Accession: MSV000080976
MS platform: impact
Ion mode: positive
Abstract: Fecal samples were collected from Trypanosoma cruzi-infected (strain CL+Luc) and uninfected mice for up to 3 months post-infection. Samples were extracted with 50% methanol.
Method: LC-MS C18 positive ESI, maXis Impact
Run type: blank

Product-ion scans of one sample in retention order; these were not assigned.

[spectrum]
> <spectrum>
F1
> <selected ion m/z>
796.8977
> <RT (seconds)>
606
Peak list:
87.049:40
115.081:50
117.096:100
157.126:50
175.136:54
186.127:37
233.179:35
389.253:40
402.263:40
409.273:44
431.282:35
438.287:45
460.302:47
467.313:39
489.329:31
496.331:38
518.346:48
525.357:33
547.366:34
554.375:38
781.529:38
793.502:55

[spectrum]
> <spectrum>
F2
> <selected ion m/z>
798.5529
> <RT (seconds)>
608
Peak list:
117.096:18
157.126:10
175.138:18
215.151:11
233.177:9
402.263:13
409.271:10
431.287:10
433.282:10
438.288:9
460.302:10
467.312:12
491.323:10
496.332:10
505.334:11
518.345:11
525.352:13
554.371:11
723.480:11
781.534:11
795.549:15
798.548:100

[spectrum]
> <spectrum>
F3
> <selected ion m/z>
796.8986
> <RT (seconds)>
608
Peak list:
117.096:100
157.126:47
175.137:74
186.127:43
233.177:62
409.266:44
431.285:45
438.296:55
447.295:50
467.307:60
467.811:47
489.322:51
491.319:72
496.329:50
547.365:50
554.374:55
583.392:40
607.400:40
621.418:56
665.451:57
723.483:39
781.530:40

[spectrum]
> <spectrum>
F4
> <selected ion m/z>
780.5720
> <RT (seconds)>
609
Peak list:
99.086:53
117.096:100
175.137:65
186.129:54
233.178:62
380.249:40
389.253:46
409.271:69
438.292:50
447.292:63
467.312:92
467.812:51
496.331:80
496.838:40
505.333:45
525.354:52
563.377:40
621.417:49
679.467:55
737.502:54
777.539:70
778.038:68

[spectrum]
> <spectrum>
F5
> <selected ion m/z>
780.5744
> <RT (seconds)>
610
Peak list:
87.050:48
99.087:36
117.097:100
175.137:40
380.253:41
389.254:44
409.267:66
409.774:34
438.290:68
438.793:48
447.293:47
467.313:59
505.334:42
525.352:53
554.377:53
563.379:44
621.419:34
679.462:45
737.504:39
777.535:59
778.039:47
778.538:32

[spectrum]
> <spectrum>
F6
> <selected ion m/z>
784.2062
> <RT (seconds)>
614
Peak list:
117.096:28
175.138:15
186.127:12
380.248:13
389.252:14
409.270:30
438.290:29
438.791:18
447.294:19
467.310:22
467.812:18
496.330:36
496.838:19
505.337:17
525.352:21
554.375:18
563.375:12
583.396:17
621.421:17
679.464:15
737.504:18
784.211:100

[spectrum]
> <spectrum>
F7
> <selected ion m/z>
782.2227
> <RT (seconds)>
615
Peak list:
87.050:51
99.086:44
117.096:100
157.128:49
175.137:68
186.127:43
380.249:42
389.253:44
409.267:55
438.290:61
447.294:57
467.310:83
467.809:45
496.334:63
505.336:50
525.351:65
554.374:41
563.379:53
583.397:48
621.418:66
679.460:52
737.505:60

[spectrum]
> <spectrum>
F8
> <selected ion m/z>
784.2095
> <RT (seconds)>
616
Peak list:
117.094:15
175.137:10
233.179:10
380.247:14
389.254:13
409.271:24
438.290:22
447.293:15
467.309:23
467.816:14
496.332:32
496.834:14
505.333:12
525.352:16
525.853:13
554.375:14
563.375:12
583.397:11
621.421:13
679.463:13
737.503:19
784.211:100

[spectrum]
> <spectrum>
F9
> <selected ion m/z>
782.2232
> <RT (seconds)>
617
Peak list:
87.050:56
117.095:85
175.137:53
186.128:46
233.180:37
380.248:52
389.250:70
409.269:48
438.291:100
438.790:42
447.294:82
467.311:76
467.810:52
496.331:95
496.837:40
505.335:62
525.352:63
525.856:38
563.374:52
621.416:57
679.458:57
737.501:68

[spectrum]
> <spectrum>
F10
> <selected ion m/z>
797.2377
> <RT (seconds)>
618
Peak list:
117.096:80
157.107:69
175.136:81
179.120:61
233.176:82
409.270:100
431.281:73
433.278:66
438.289:90
447.291:61
467.309:63
489.321:83
496.334:87
505.335:67
518.346:95
525.351:65
547.361:62
563.379:61
621.417:65
665.449:61
737.501:71
795.544:73

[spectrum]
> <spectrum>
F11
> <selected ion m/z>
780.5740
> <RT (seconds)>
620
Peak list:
117.096:68
157.109:46
157.126:46
175.138:62
233.179:40
380.249:42
389.255:59
409.271:72
438.292:100
447.297:65
467.312:93
467.817:42
496.334:81
496.837:42
505.339:44
525.354:70
554.376:42
563.382:45
583.395:44
621.419:54
679.461:60
737.507:51

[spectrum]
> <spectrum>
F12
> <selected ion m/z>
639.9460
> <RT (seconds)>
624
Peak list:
115.080:20
117.096:21
175.135:28
216.924:21
409.268:49
409.769:25
447.292:22
467.310:22
496.331:28
554.368:22
583.399:20
591.387:23
617.915:23
636.937:28
637.190:100
637.431:47

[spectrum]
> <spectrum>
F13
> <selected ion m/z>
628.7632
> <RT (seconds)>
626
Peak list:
99.087:5
117.096:15
175.136:11
226.956:15
233.183:8
389.262:7
438.786:7
467.311:5
496.840:7
563.373:9
625.405:6
626.899:7
628.766:100

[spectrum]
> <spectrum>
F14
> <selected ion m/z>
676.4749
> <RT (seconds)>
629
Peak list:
115.081:21
117.096:48
157.127:23
186.124:21
233.175:21
371.241:20
380.251:21
409.273:29
438.287:32
447.295:22
467.310:42
468.307:20
496.333:38
525.341:33
525.855:21
554.370:24
554.877:26
583.398:30
673.457:100
673.707:63
673.962:66
674.215:45

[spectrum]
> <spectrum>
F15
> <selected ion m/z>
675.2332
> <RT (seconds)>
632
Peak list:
115.082:32
117.095:43
175.140:43
244.173:32
380.257:42
389.250:41
438.286:53
447.295:31
467.310:56
496.848:29
505.336:54
525.348:100
525.862:32
526.356:38
554.368:40
583.904:39
606.408:28
612.427:41
612.919:32
621.427:31
673.469:84
673.710:92

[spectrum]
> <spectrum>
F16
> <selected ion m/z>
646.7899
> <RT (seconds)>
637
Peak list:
117.096:98
157.111:51
175.138:41
186.127:87
216.928:64
218.923:45
380.246:46
389.248:51
409.270:100
410.263:42
411.274:47
438.294:69
448.304:43
467.314:82
496.336:84
505.333:40
525.353:66
554.877:46
582.377:45
641.431:47
644.444:47

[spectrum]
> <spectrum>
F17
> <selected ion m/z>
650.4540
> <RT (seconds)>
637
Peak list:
175.139:5
216.928:8
226.956:6
380.251:5
409.269:8
438.292:5
467.301:6
467.819:5
468.313:5
496.336:7
505.334:6
525.353:7
525.857:8
554.374:5
583.901:6
612.921:5
647.438:32
647.766:13
648.110:86
648.356:7
648.446:100
648.780:47

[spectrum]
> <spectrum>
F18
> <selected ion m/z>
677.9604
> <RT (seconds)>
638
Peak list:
175.136:17
342.225:16
380.252:14
409.271:25
409.769:19
438.290:18
447.295:20
467.311:22
496.332:21
496.834:13
497.331:13
525.352:21
525.854:23
526.348:17
554.371:21
554.875:18
583.391:24
612.415:18
621.420:16
641.426:14
675.448:26
677.961:100

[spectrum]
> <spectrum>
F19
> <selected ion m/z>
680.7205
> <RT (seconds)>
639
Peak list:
117.098:6
158.968:6
175.136:9
186.129:6
216.925:11
226.955:6
438.287:10
467.313:7
496.334:13
525.356:7
554.372:14
563.377:6
612.414:7
670.956:6
677.413:24
677.458:46
677.710:100
677.961:75
678.211:43
678.454:25
678.704:10
680.716:52

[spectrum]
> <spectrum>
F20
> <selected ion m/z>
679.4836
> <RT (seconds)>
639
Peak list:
117.096:9
226.957:5
351.228:5
409.260:6
438.291:7
467.317:6
468.309:7
489.328:6
496.335:11
505.340:5
525.355:6
554.877:6
555.375:7
563.370:6
577.375:5
583.897:5
621.417:5
675.957:6
677.407:30
677.454:69
677.709:100
677.961:66

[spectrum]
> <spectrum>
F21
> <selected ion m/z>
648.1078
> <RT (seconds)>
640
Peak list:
117.096:15
175.139:10
186.129:10
216.927:16
233.179:9
331.214:8
351.229:8
380.754:9
389.255:9
409.274:13
438.286:14
447.292:17
467.308:16
496.330:9
505.334:9
525.352:18
554.373:11
583.396:8
583.897:9
612.415:9
646.432:14
648.107:100

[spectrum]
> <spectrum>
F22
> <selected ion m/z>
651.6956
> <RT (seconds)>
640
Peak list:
115.079:7
117.097:7
157.107:8
216.927:6
226.952:11
409.264:7
438.291:8
447.294:15
467.312:11
467.815:8
496.330:13
525.351:7
525.854:11
554.375:10
583.390:8
583.898:7
648.103:38
648.443:100
648.781:74
649.114:25
649.443:21
651.693:72

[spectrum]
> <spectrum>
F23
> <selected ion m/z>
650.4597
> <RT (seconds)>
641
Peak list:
117.095:6
175.136:7
216.927:5
226.954:5
313.201:6
380.254:6
389.263:6
409.266:4
438.288:10
447.289:5
448.301:6
467.308:4
489.313:5
496.836:10
554.888:4
583.406:5
621.432:9
647.430:37
647.758:16
648.110:71
648.445:100
648.776:62

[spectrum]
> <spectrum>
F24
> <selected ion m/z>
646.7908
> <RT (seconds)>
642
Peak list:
87.050:64
117.096:53
158.970:38
175.138:79
216.925:62
273.190:45
351.232:44
380.247:79
380.750:38
389.251:91
438.292:81
438.790:40
447.291:52
467.311:49
496.329:42
525.349:52
554.381:64
583.398:68
621.427:37
644.455:51
644.696:100
645.195:50

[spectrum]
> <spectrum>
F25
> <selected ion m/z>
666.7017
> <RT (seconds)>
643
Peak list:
87.050:17
99.086:7
117.095:9
158.969:7
175.139:14
226.955:32
371.244:7
389.254:12
409.270:9
446.292:8
460.808:7
467.311:13
497.320:8
507.307:7
518.840:7
525.353:10
576.387:7
613.398:7
663.208:16
663.453:16
663.713:7
666.703:100

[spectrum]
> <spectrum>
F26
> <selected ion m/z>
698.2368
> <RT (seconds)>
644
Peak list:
87.052:56
108.091:43
115.079:46
117.096:100
157.127:39
158.967:50
175.137:64
216.926:39
226.954:92
233.178:42
446.289:39
447.290:53
475.306:41
525.354:46
554.870:42
583.890:38
591.389:35
612.413:40
671.465:37
677.710:57
677.961:44
694.976:36

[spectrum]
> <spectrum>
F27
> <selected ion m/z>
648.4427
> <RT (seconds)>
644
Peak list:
87.050:19
117.093:17
157.109:10
226.955:9
380.249:20
389.247:11
409.263:19
438.289:16
447.292:16
467.309:14
496.334:11
505.336:11
525.349:9
554.374:14
554.872:16
612.408:8
621.414:15
640.427:8
644.955:12
646.433:25
646.931:15
648.442:100

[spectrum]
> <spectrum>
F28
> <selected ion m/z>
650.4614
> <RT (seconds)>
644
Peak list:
99.086:6
115.079:6
117.098:8
218.922:6
226.955:5
380.245:8
380.752:6
389.247:7
409.270:14
409.766:7
438.287:10
467.310:11
496.338:5
525.353:9
525.850:6
554.372:10
621.419:8
647.428:58
647.760:49
648.102:100
648.438:68
648.772:27

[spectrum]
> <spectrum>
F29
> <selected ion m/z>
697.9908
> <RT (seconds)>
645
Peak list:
87.051:100
115.080:43
117.096:63
157.107:46
175.136:68
226.954:87
371.244:42
409.275:49
447.294:46
467.306:42
467.816:45
496.324:53
496.826:56
505.328:50
518.348:49
554.380:41
563.381:42
583.393:43
677.459:55
677.952:55
679.456:39
695.463:45

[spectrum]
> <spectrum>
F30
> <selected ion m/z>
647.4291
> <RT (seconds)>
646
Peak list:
87.049:18
117.096:9
216.927:10
226.948:8
233.179:8
313.199:8
380.243:9
389.250:8
409.271:21
438.287:12
447.293:9
467.313:15
496.336:21
505.337:8
525.348:8
525.863:8
526.366:8
554.375:15
583.398:15
644.691:13
644.938:10
647.427:100

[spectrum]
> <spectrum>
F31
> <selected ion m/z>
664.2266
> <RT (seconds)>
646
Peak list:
87.049:12
117.097:28
175.137:23
186.128:15
226.954:27
351.232:13
380.246:13
389.247:13
409.265:13
409.773:12
411.268:13
438.291:22
439.279:16
460.807:16
496.333:22
497.319:22
525.355:18
525.856:13
554.377:14
583.396:12
662.455:100
662.706:79

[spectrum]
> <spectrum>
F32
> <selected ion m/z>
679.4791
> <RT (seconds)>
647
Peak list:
216.923:9
380.249:10
389.251:11
409.273:11
438.290:10
467.311:19
467.814:18
496.336:22
505.338:9
519.332:10
525.360:16
554.372:18
554.883:14
555.369:10
583.392:11
641.438:9
676.956:10
677.200:11
677.404:51
677.454:86
677.709:99
677.960:100

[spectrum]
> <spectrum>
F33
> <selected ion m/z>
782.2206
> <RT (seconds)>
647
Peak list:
87.049:48
117.094:61
175.139:75
186.130:51
216.924:70
226.957:48
233.174:44
380.250:62
409.273:84
438.286:77
447.294:72
467.303:56
496.331:45
505.338:100
525.353:54
554.375:59
563.375:71
583.396:74
612.415:52
621.420:78
679.456:66
737.494:71

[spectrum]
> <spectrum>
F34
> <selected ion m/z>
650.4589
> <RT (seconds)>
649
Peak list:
117.096:12
380.249:11
409.267:19
438.291:14
467.309:16
496.325:21
496.828:15
525.353:12
554.376:17
554.882:18
612.415:14
612.914:11
621.406:13
641.451:11
641.940:11
646.929:12
647.426:100
647.760:92
648.098:77
648.339:11
648.435:57
648.777:23

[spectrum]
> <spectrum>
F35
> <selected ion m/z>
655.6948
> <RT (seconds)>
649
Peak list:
80.955:6
99.085:6
117.097:6
157.128:6
158.969:13
186.130:9
216.927:14
226.954:21
388.250:9
389.255:9
402.262:8
438.287:12
445.283:7
496.331:8
525.345:7
554.383:9
651.703:7
651.943:7
652.198:31
652.455:10
652.696:12
655.698:100

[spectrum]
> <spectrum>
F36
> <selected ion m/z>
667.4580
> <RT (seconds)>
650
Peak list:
87.050:23
117.095:15
158.967:8
175.136:17
226.955:23
313.197:11
409.270:10
410.257:8
429.288:9
438.289:16
447.291:11
467.306:12
468.309:8
496.324:9
525.351:11
554.887:10
555.364:10
583.394:14
584.393:9
621.418:10
642.435:10
667.459:100

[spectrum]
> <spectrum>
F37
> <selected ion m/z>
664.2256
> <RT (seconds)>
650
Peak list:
87.051:28
117.095:38
175.136:18
226.958:26
233.183:13
371.243:16
381.240:16
409.271:22
439.279:16
447.293:15
467.308:19
468.308:15
496.330:18
497.320:24
525.353:15
525.854:22
554.371:13
555.382:13
583.396:13
621.424:13
662.458:74
662.704:100

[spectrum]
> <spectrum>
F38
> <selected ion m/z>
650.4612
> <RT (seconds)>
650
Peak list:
175.135:11
216.929:12
380.245:12
389.248:9
409.272:13
438.291:9
438.792:11
447.297:19
467.310:23
496.335:23
505.342:10
525.361:15
525.853:11
554.374:25
554.875:11
563.375:13
583.392:16
647.430:100
647.760:61
648.096:50
648.440:54
648.776:15

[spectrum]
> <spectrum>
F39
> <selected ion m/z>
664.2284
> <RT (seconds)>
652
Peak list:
87.051:50
157.125:24
158.968:28
175.135:33
226.956:69
389.253:26
409.272:45
410.269:24
438.291:26
439.282:26
447.290:27
460.310:20
467.308:49
487.322:23
496.333:36
505.335:25
525.363:24
526.350:24
584.893:26
613.411:21
662.457:75
662.708:100

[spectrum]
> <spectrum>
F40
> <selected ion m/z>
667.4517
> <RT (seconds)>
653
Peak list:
87.050:26
117.095:16
158.968:15
216.926:7
226.955:26
380.248:9
409.273:12
410.254:7
438.289:10
438.805:8
446.283:7
447.297:7
467.312:10
467.810:7
468.305:8
496.326:8
496.827:7
505.335:9
525.345:9
554.379:8
583.389:9
667.454:100

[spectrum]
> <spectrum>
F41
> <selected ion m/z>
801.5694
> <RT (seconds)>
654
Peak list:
117.095:94
175.136:63
233.181:42
380.251:58
389.253:65
409.268:78
438.289:73
447.291:63
467.313:70
467.810:52
496.330:96
505.336:84
525.351:100
525.859:40
554.372:53
563.373:49
583.392:37
612.409:38
621.417:79
679.463:56
737.501:61
795.544:77

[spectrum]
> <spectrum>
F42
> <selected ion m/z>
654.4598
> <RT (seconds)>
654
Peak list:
87.050:11
90.980:10
117.093:9
158.967:14
216.928:7
226.953:25
359.217:7
438.287:9
439.296:8
496.328:8
504.327:7
505.338:9
525.348:13
554.374:11
591.385:7
651.447:89
651.698:100
651.952:85
652.200:47
652.454:37
652.700:8
652.949:7

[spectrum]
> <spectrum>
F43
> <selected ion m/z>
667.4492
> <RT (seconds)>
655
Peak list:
87.049:20
115.081:6
117.095:9
157.126:6
175.136:8
203.131:6
226.953:17
233.178:7
380.247:8
409.266:13
438.289:5
438.789:6
439.282:7
467.807:6
475.294:6
496.327:10
525.348:6
525.849:6
554.374:7
563.376:5
584.885:6
667.447:100

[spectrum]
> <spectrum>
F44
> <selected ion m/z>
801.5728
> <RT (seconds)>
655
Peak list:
117.095:91
175.138:99
233.177:46
380.245:78
389.251:85
409.266:47
438.289:77
447.295:87
467.310:90
467.814:49
496.326:93
496.836:58
525.353:76
525.854:45
554.368:100
554.872:44
563.373:74
583.397:87
621.415:55
679.467:58
737.498:78
795.542:88

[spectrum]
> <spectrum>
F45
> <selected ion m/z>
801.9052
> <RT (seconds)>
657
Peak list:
117.096:55
175.138:43
186.128:52
215.152:38
226.957:48
380.246:41
389.253:70
409.271:100
438.289:62
447.295:68
467.311:53
496.329:84
496.831:50
505.343:46
525.353:93
525.847:39
563.380:46
583.387:46
621.420:56
679.459:75
737.508:68
795.554:79

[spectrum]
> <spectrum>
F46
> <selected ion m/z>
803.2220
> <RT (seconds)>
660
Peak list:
99.085:8
175.136:9
380.248:9
389.255:11
409.773:8
438.292:19
438.796:8
447.297:11
467.314:14
467.814:8
496.330:15
496.837:9
505.336:8
525.351:14
525.853:10
554.374:11
554.878:8
563.376:9
583.398:8
621.428:9
795.551:10
803.224:100

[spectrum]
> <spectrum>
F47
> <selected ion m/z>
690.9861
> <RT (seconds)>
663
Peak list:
87.052:13
99.086:10
158.969:11
216.928:17
226.956:26
233.178:11
409.275:11
438.787:9
453.292:9
489.322:9
641.444:9
687.477:31
687.803:32
687.971:61
688.132:10
688.224:100
688.359:10
688.473:88
688.724:51
688.979:17
689.224:13
689.456:20

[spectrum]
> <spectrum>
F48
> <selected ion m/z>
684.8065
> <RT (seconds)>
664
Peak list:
87.050:63
115.083:14
117.095:33
158.968:14
175.138:33
215.152:14
216.926:23
218.927:18
226.956:24
233.180:25
313.203:15
409.274:25
467.309:14
482.322:16
540.353:22
651.438:18
670.787:17
680.966:14
681.215:100
681.468:73
681.716:44
681.960:24

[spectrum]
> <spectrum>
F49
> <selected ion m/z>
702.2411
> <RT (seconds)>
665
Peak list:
87.051:22
158.969:19
175.138:17
216.930:14
226.956:90
315.213:14
409.276:35
435.290:14
496.329:15
525.356:17
554.874:15
583.400:17
584.383:15
621.426:22
670.455:16
698.468:15
698.967:59
699.234:91
699.475:100
699.738:80
699.971:26
700.469:23

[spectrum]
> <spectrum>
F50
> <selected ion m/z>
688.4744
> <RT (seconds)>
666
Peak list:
87.049:5
157.127:6
175.140:6
216.926:8
226.956:6
233.180:5
380.247:5
389.255:5
395.255:4
409.272:5
438.287:7
447.300:6
525.360:5
583.401:7
583.901:5
598.906:4
686.038:4
686.122:68
686.458:100
686.685:5
686.798:87
688.475:27

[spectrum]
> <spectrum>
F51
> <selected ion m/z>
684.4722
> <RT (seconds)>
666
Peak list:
81.038:15
87.050:66
117.096:43
175.137:15
200.124:13
216.927:20
226.955:24
233.178:21
313.203:13
371.244:15
380.251:22
438.290:16
438.788:13
496.326:14
671.460:14
680.726:16
680.970:73
681.216:100
681.398:15
681.462:90
681.717:58
681.968:17

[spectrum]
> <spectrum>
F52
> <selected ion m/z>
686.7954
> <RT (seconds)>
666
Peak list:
87.050:17
117.096:9
175.137:11
186.128:7
203.132:7
218.925:5
226.956:5
313.199:6
380.247:6
409.271:8
438.288:6
453.294:5
475.289:5
482.320:6
496.329:7
554.371:5
569.383:5
621.420:5
627.436:5
649.411:5
679.474:5
686.796:100

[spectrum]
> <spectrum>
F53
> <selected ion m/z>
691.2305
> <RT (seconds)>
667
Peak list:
117.096:19
157.125:10
158.967:12
175.137:12
216.926:32
226.954:45
409.268:19
447.293:10
496.334:18
525.855:11
526.338:13
562.372:9
598.405:9
687.467:14
687.802:31
687.970:64
688.135:17
688.224:100
688.471:95
688.728:70
688.970:32
689.451:26

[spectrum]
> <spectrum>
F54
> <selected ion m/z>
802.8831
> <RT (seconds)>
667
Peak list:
117.096:12
175.137:11
186.128:10
226.956:14
273.191:10
380.249:13
409.270:14
438.287:17
438.789:11
447.294:13
467.309:23
496.333:20
505.340:12
525.355:14
563.378:11
583.397:12
612.412:10
621.419:13
679.457:18
737.509:15
795.548:11
802.891:100

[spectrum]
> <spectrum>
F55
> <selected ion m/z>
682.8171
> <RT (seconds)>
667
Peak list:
87.050:29
117.096:29
157.110:12
158.968:11
175.138:15
203.131:11
216.928:11
226.954:15
409.268:12
438.291:11
447.290:10
467.313:11
496.335:17
496.832:13
525.850:11
583.388:15
583.896:11
679.471:17
680.467:57
680.720:76
680.968:72
681.214:100

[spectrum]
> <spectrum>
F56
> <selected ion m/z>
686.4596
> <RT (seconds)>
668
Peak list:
87.050:31
117.096:8
175.138:13
186.127:10
203.132:9
216.928:6
226.954:7
341.194:5
371.239:5
389.252:6
409.269:9
417.250:5
438.295:8
467.313:8
505.335:7
540.860:6
583.397:8
598.390:8
649.409:6
679.460:7
684.457:9
686.453:100

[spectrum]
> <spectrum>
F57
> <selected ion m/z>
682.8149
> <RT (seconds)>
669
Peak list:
87.050:31
117.096:13
158.970:10
175.137:11
216.928:10
226.956:14
291.223:9
313.198:10
417.256:11
438.787:9
467.312:17
496.334:17
525.353:10
525.855:10
554.374:13
583.388:12
583.905:9
670.770:9
680.464:60
680.722:75
680.966:93
681.213:100

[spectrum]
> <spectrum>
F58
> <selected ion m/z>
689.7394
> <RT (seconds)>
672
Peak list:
117.095:10
158.968:8
175.136:8
216.925:11
226.953:11
409.275:13
438.288:8
447.292:9
467.306:8
496.334:10
554.376:11
583.403:8
612.411:9
686.120:31
686.455:73
686.797:100
687.136:88
687.470:44
687.810:18
687.972:48
688.152:9
688.221:57

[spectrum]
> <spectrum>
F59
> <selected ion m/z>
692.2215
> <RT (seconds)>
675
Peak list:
87.050:8
117.098:9
158.967:9
216.928:15
218.926:8
226.957:24
380.250:11
438.286:9
447.298:9
467.312:12
482.320:8
489.325:9
496.331:8
496.835:8
518.343:7
554.384:8
554.872:10
688.725:24
689.228:16
689.472:15
690.460:8
692.221:100

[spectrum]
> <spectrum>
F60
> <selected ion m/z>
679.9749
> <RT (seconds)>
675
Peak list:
87.051:14
117.097:11
157.124:13
216.928:24
389.256:15
409.270:11
438.284:19
438.795:13
496.326:14
525.344:11
526.356:16
583.394:18
583.895:13
612.431:12
676.962:83
677.217:73
677.412:100
677.468:89
677.714:39
677.974:20
678.218:12
678.411:45
